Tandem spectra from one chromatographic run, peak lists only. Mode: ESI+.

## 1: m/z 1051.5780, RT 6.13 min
<mz>225.162 245.114 322.211 342.178 373.170 455.264 456.266 583.320 584.324 807.482 827.423 828.436 829.433 1051.582</mz>
<int>115 639 97 159 133 298 124 999 418 233 783 354 109 229</int>

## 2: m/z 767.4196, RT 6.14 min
<mz>169.132 227.102 310.142 344.182 345.181 381.214 409.210 410.211 480.287 508.273 509.283 583.324 584.323 607.345</mz>
<int>227 332 179 999 188 307 853 234 211 918 220 630 265 304</int>

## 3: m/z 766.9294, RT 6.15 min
<mz>169.133 227.101 310.140 344.187 381.210 409.213 410.213 455.257 480.285 508.278 509.283 583.327 584.343 607.348</mz>
<int>208 351 180 999 475 855 211 184 280 821 377 575 328 345</int>

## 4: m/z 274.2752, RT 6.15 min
<mz>102.094 106.091 111.058 156.082 184.078 184.115 202.088 217.107 228.099 230.232 256.219 256.266 257.266 274.276</mz>
<int>87 45 21 38 62 47 27 22 27 21 34 130 27 999</int>

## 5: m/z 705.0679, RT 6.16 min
<mz>120.086 197.132 226.155 229.158 245.113 246.111 254.159 308.194 342.180 427.263 455.255 472.280 583.320 584.321</mz>
<int>58 55 359 54 999 97 168 106 137 55 177 78 217 102</int>

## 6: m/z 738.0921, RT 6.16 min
<mz>199.107 226.156 227.103 229.154 245.113 254.149 296.198 342.181 344.181 345.187 455.260 583.323 584.328 638.352</mz>
<int>155 584 363 309 166 470 170 162 999 265 201 511 168 158</int>

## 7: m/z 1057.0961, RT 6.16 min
<mz>245.113 246.116 254.155 356.154 373.174 583.255 583.325 584.325 638.361 827.436 828.437 891.492 1032.621 1032.637</mz>
<int>999 142 40 57 117 48 293 112 50 290 149 45 57 67</int>

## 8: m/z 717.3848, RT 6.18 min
<mz>169.133 245.113 310.140 342.183 381.214 409.207 410.213 455.267 480.281 508.278 509.282 583.325 584.326 607.346</mz>
<int>122 999 118 117 177 376 98 100 98 387 132 393 145 134</int>

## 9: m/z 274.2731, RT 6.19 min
<mz>102.093 106.084 119.017 127.107 130.069 132.054 156.081 184.076 184.110 185.079 202.088 256.266 257.279 274.273</mz>
<int>39 49 24 28 53 35 61 138 63 26 38 157 28 999</int>

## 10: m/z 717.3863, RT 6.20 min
<mz>169.132 245.113 246.114 310.138 342.179 381.212 409.207 455.263 480.279 508.275 509.278 583.324 584.323 607.342</mz>
<int>126 999 115 129 98 165 433 118 97 422 99 398 152 137</int>

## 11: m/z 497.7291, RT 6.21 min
<mz>116.072 120.081 136.077 185.054 229.156 233.129 244.097 248.087 261.125 279.133 359.115 391.162 427.176 461.165</mz>
<int>999 219 622 402 421 709 351 272 224 226 563 277 281 215</int>

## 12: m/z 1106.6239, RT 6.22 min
<mz>245.114 330.202 344.181 345.182 454.228 472.240 583.326 584.331 585.323 638.343 893.479 926.492 927.497 1032.625</mz>
<int>77 55 999 155 61 107 227 86 77 71 70 346 156 54</int>

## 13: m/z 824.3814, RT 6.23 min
<mz>212.104 229.154 230.157 288.121 376.148 440.249 441.252 473.170 491.177 492.181 534.219 562.211 563.216 647.303</mz>
<int>157 999 171 185 163 657 128 187 653 178 282 352 150 202</int>

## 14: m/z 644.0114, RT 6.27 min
<mz>133.086 167.080 195.074 196.074 229.157 230.117 262.104 353.150 381.153 496.172 641.207 641.251 642.210 644.015</mz>
<int>122 742 999 117 129 118 348 174 159 139 148 185 146 196</int>

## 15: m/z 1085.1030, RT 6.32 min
<mz>227.093 344.179 345.182 376.178 472.238 583.319 584.325 638.344 639.362 848.443 926.487 927.492 1032.610 1033.573</mz>
<int>71 999 252 74 138 273 85 128 77 102 285 130 81 88</int>

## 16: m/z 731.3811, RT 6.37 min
<mz>197.130 227.104 229.156 230.113 244.127 245.114 246.119 344.181 437.202 536.276 537.278 583.321 584.330 682.403</mz>
<int>174 129 528 139 157 999 195 163 311 283 158 330 110 112</int>

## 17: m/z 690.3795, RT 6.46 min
<mz>133.087 177.113 229.154 230.115 230.154 245.113 246.118 342.182 406.197 427.276 440.256 555.336 583.316 638.347</mz>
<int>137 264 552 101 124 999 168 121 246 148 131 96 251 125</int>

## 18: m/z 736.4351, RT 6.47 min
<mz>120.081 133.089 177.115 229.150 230.113 244.125 245.117 295.122 307.124 327.174 344.178 393.144 406.193 407.196</mz>
<int>47 66 49 114 54 75 59 45 135 38 58 42 999 209</int>

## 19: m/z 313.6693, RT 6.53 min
<mz>116.072 156.102 178.058 183.147 188.051 206.056 207.054 217.073 255.123 273.135 274.139 295.142 301.131 302.126</mz>
<int>145 40 100 46 62 388 38 47 43 999 144 47 170 45</int>

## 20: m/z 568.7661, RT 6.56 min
<mz>133.087 141.102 169.096 186.124 187.125 201.125 214.119 279.137 284.123 285.126 312.156 369.214 397.207 496.278</mz>
<int>169 112 115 999 115 366 181 119 928 183 260 222 341 189</int>

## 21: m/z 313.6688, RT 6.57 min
<mz>116.072 120.081 156.102 178.061 183.147 206.056 207.054 217.079 255.119 273.135 274.138 275.144 301.128 302.134</mz>
<int>157 32 53 80 43 333 43 43 53 999 174 43 180 64</int>

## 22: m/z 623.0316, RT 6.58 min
<mz>273.134 289.941 331.954 351.959 393.971 413.977 415.973 455.986 475.992 477.989 540.006 541.010 558.017 623.033</mz>
<int>119 80 124 82 207 162 168 225 216 412 999 99 351 843</int>

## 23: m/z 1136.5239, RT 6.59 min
<mz>284.125 344.181 397.206 496.274 610.307 640.293 709.389 825.436 826.444 923.405 924.417 1038.527 1039.555 1136.523</mz>
<int>246 169 412 292 193 174 195 478 350 783 426 160 168 999</int>

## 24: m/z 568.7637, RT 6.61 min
<mz>141.103 155.080 169.096 186.124 187.128 201.123 214.119 266.148 284.123 312.155 369.212 397.208 429.234 496.275</mz>
<int>87 110 162 999 134 424 244 89 665 268 213 368 102 165</int>

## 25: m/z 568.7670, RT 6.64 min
<mz>141.101 155.081 169.096 186.124 187.126 201.123 214.118 284.123 285.124 312.154 369.214 397.207 398.211 496.276</mz>
<int>153 132 187 999 123 353 197 781 117 313 208 414 131 159</int>

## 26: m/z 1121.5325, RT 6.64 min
<mz>229.153 230.114 244.132 344.183 365.218 594.326 595.315 595.339 649.342 781.467 926.503 1104.507 1105.499 1121.530</mz>
<int>41 57 33 29 74 79 41 49 29 29 53 66 82 999</int>

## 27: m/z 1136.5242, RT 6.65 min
<mz>284.124 397.202 496.272 610.315 625.317 640.293 709.387 825.433 826.441 923.414 924.423 1038.537 1039.548 1136.517</mz>
<int>200 422 216 279 154 168 318 421 303 883 483 170 161 999</int>

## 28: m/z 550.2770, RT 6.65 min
<mz>133.088 147.101 155.081 177.111 183.150 213.089 229.155 230.113 231.113 244.123 252.133 337.223 359.159 365.221</mz>
<int>142 129 312 129 398 144 141 999 136 95 211 525 338 230</int>

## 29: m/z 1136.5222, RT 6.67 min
<mz>284.124 344.182 397.206 496.280 497.281 610.321 611.322 625.338 709.377 825.435 826.436 923.406 924.413 1136.513</mz>
<int>277 185 679 328 170 270 160 259 322 580 285 999 432 746</int>

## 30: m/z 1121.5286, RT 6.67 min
<mz>229.152 244.131 261.123 344.185 365.218 583.342 594.344 595.346 781.467 839.452 926.504 1104.489 1119.487 1121.526</mz>
<int>91 82 125 157 116 86 73 77 197 82 107 136 87 999</int>

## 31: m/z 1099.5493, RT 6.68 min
<mz>230.109 324.159 337.221 344.182 357.211 359.158 360.189 365.216 366.215 409.203 506.224 510.243 594.322 595.322</mz>
<int>310 75 282 164 80 81 87 809 184 77 90 80 999 389</int>

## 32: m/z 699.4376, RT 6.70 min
<mz>101.063 124.083 129.091 133.086 147.101 177.113 180.103 191.127 199.110 205.143 229.154 235.148 244.128 622.041</mz>
<int>130 126 131 999 190 587 134 288 153 138 404 281 124 184</int>

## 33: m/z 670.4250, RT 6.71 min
<mz>103.077 129.089 131.071 133.086 147.079 147.103 151.086 173.118 177.114 191.131 221.138 229.163 244.125 341.208</mz>
<int>159 173 162 999 122 190 122 238 893 164 169 147 186 139</int>

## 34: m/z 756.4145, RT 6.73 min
<mz>133.088 176.039 177.112 200.102 201.123 219.076 227.105 229.154 244.090 247.074 264.104 344.183 345.185 490.160</mz>
<int>291 548 252 199 242 239 232 209 268 440 322 999 199 709</int>

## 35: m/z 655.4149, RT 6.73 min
<mz>102.069 124.084 133.086 147.105 177.113 191.128 221.137 229.156 230.113 235.150 239.145 244.129 245.123 249.170</mz>
<int>162 225 999 200 848 244 193 159 175 270 130 703 224 136</int>

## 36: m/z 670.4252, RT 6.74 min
<mz>102.069 117.091 133.087 146.094 147.101 151.085 155.081 173.099 177.111 191.125 205.141 221.137 229.155 244.129</mz>
<int>109 101 999 103 152 108 105 116 572 209 98 175 123 154</int>

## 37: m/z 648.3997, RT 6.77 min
<mz>129.091 133.084 147.102 173.116 175.107 177.112 191.127 195.112 199.093 229.157 239.150 244.130 283.177 309.184</mz>
<int>184 750 218 170 163 835 334 156 162 150 140 999 180 198</int>

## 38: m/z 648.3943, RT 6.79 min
<mz>133.087 147.078 147.101 177.111 191.128 195.112 197.128 217.122 221.140 227.100 229.153 244.127 283.179 309.179</mz>
<int>636 119 132 483 169 136 129 122 182 116 116 999 121 217</int>

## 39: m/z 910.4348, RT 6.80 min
<mz>101.071 133.087 229.160 244.129 322.122 344.183 405.217 535.241 649.338 779.373 797.352 798.359 799.363 910.442</mz>
<int>32 47 72 79 31 32 50 32 58 38 111 67 53 999</int>

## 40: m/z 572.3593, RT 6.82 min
<mz>101.057 129.090 133.085 147.100 155.084 177.111 186.124 191.128 199.093 214.121 279.187 284.121 285.126 312.161</mz>
<int>217 200 999 241 199 952 492 203 178 218 181 412 215 200</int>

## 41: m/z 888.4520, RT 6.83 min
<mz>155.081 217.135 229.154 230.160 245.123 274.093 286.175 337.222 344.178 359.159 360.161 383.227 384.232 506.230</mz>
<int>66 49 468 51 36 42 197 72 135 230 34 999 275 73</int>

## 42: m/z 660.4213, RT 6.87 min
<mz>102.070 129.089 133.085 147.102 173.114 177.112 191.127 199.093 221.137 235.155 245.113 246.115 267.131 268.133</mz>
<int>67 80 595 128 57 391 142 59 66 77 999 122 296 59</int>

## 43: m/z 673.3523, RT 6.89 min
<mz>133.088 147.102 177.114 266.115 402.243 403.231 448.257 462.233 545.300 546.304 628.337 629.342 656.331 673.357</mz>
<int>86 22 41 26 30 19 32 54 236 64 87 33 70 999</int>

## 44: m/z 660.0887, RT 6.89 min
<mz>101.059 129.093 133.085 147.104 173.116 175.117 177.112 191.131 199.090 221.137 244.136 245.114 246.118 267.134</mz>
<int>92 110 559 108 155 93 408 179 112 133 90 999 116 258</int>

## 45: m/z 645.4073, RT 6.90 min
<mz>101.061 102.068 129.088 133.086 147.101 177.112 191.126 197.127 199.093 221.137 229.154 235.154 239.151 495.276</mz>
<int>105 118 147 999 258 670 245 113 89 165 106 118 88 83</int>

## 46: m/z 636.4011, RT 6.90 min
<mz>102.069 133.086 147.101 173.097 173.116 175.116 177.112 178.116 191.126 195.118 213.107 221.136 235.154 261.124</mz>
<int>143 999 220 207 177 118 790 118 209 120 114 170 156 128</int>

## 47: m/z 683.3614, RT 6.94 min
<mz>103.077 133.085 147.101 177.114 213.087 230.114 231.118 244.128 327.189 329.180 355.187 356.195 454.259 680.293</mz>
<int>29 128 25 82 104 999 87 39 27 34 122 32 32 35</int>

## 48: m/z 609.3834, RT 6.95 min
<mz>101.061 129.092 131.072 133.087 147.101 173.113 177.112 191.128 195.120 199.096 221.140 229.153 280.144 308.140</mz>
<int>132 195 139 999 210 210 848 153 189 142 205 145 465 202</int>

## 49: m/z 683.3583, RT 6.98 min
<mz>129.087 133.085 175.092 177.108 180.101 191.124 213.087 230.110 231.112 327.181 329.176 355.181 356.180 391.228</mz>
<int>29 87 25 83 26 44 92 999 110 41 30 109 37 29</int>

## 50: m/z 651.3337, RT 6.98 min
<mz>133.086 147.100 173.117 177.114 191.133 212.110 229.158 230.161 235.157 244.133 309.157 309.191 440.254 441.264</mz>
<int>753 175 194 429 318 542 999 209 185 779 223 235 426 192</int>

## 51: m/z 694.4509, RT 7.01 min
<mz>101.060 103.075 129.090 133.085 146.094 147.102 173.116 177.113 191.128 213.106 221.139 229.150 235.149 622.038</mz>
<int>137 104 197 999 101 439 192 719 235 123 132 225 162 104</int>

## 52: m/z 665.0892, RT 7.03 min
<mz>117.094 129.092 133.087 147.105 158.098 173.110 177.113 178.116 191.129 197.123 199.096 221.137 235.155 567.332</mz>
<int>127 203 999 216 125 145 728 151 360 135 176 138 134 131</int>

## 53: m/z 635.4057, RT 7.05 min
<mz>129.088 133.085 146.090 147.100 161.118 173.116 177.110 191.135 199.086 213.103 221.140 231.133 235.155 245.118</mz>
<int>185 999 202 316 144 146 848 239 184 197 218 132 159 134</int>

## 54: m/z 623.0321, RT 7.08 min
<mz>133.085 289.941 331.953 351.960 393.969 413.977 415.972 455.987 475.992 477.988 540.004 541.010 558.016 623.031</mz>
<int>96 77 129 88 241 137 158 212 230 419 972 114 357 999</int>

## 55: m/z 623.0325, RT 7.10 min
<mz>289.944 331.953 351.959 393.970 413.976 415.972 455.987 457.980 475.993 477.988 540.007 541.008 558.015 623.030</mz>
<int>92 97 90 213 128 125 202 63 260 400 999 120 287 959</int>

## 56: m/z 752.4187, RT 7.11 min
<mz>101.070 133.085 177.111 199.176 200.099 201.118 229.116 231.078 244.087 248.106 315.125 359.139 456.161 474.165</mz>
<int>274 612 725 401 353 703 449 999 449 360 312 317 355 570</int>

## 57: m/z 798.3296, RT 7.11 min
<mz>133.084 229.152 290.151 362.135 372.154 397.187 441.168 459.188 460.189 528.202 556.206 574.210 711.294 798.335</mz>
<int>39 33 33 35 67 34 43 603 144 51 32 149 58 999</int>

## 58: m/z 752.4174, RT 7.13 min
<mz>129.099 133.085 177.112 201.124 229.117 231.081 244.092 248.106 298.103 359.132 456.159 457.139 474.167 587.243</mz>
<int>214 325 400 492 334 999 481 416 299 252 222 236 840 311</int>

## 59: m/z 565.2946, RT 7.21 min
<mz>133.086 177.113 191.129 193.097 194.097 221.095 226.117 227.117 230.113 243.136 339.202 446.192 468.246 559.288</mz>
<int>385 200 169 999 143 486 621 161 858 137 192 156 224 251</int>

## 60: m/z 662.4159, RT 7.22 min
<mz>129.095 133.085 136.078 147.098 173.115 177.110 180.110 191.130 195.113 203.102 221.135 229.154 235.151 267.180</mz>
<int>313 999 352 183 168 849 162 391 187 242 178 192 355 169</int>

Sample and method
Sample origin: Cutibacterium acnes
Acquired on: maXis
Treatment: monoculture
Strain: KPA171202
Medium: BHI with XAD16
Setting: anaerobic
Material: culture XAD16 extract
Method: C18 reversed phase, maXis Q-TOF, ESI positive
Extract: methanol-water (4:1)
Data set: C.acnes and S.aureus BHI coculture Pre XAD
